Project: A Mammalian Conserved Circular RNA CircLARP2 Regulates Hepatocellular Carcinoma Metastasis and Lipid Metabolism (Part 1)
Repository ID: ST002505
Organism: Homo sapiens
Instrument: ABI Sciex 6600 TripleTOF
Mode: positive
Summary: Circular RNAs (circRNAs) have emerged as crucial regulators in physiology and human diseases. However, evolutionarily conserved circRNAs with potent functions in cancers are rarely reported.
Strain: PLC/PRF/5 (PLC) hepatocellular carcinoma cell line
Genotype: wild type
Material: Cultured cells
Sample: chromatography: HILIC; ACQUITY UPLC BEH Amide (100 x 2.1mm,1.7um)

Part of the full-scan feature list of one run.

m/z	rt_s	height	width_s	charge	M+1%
307.095	12	2.8e3	5	1	23
666.055	20	5.2e3	3	-	-
667.061	20	4.1e3	3	-	-
694.134	21	1.8e4	3	1	50
491.289	21	9.0e3	4	1	37
305.931	21	3.0e3	3	-	-
179.996	22	6.0e3	3	-	-
116.052	22	4.1e3	6	-	-
261.968	22	2.6e3	3	-	-
369.350	23	6.0e3	3	1	27
311.126	23	3.9e3	4	1	18
363.171	24	1.1e4	3	1	23
520.352	24	6.2e3	3	1	32
420.233	24	4.9e3	5	-	-
497.276	24	4.7e3	4	1	27
399.176	24	2.7e3	3	-	-
319.283	25	5.5e3	3	-	-
341.264	25	2.9e3	3	-	-
391.338	25	2.5e3	2	-	-
1194.812	26	9.5e3	3	1	77
685.199	27	1.9e4	3	1	68
723.513	27	1.5e4	3	1	54
740.543	27	1.2e4	3	1	50
768.574	27	1.2e4	3	1	47
259.169	27	1.1e4	8	-	-
751.544	27	9.7e3	3	1	44
758.217	27	7.6e3	3	-	-
427.337	27	7.3e3	3	-	-
701.405	27	6.6e3	3	1	45
409.330	27	6.5e3	3	-	-
759.217	27	6.2e3	3	-	-
731.412	27	5.1e3	3	-	-
721.500	27	4.8e3	7	1	63
675.348	27	4.7e3	3	-	-
575.430	27	3.4e3	3	-	-
619.287	27	3.3e3	3	-	-
471.233	27	2.4e3	6	-	-
339.287	28	1.9e4	3	1	27
445.116	28	1.8e4	3	-	-
442.351	28	1.7e4	3	-	-
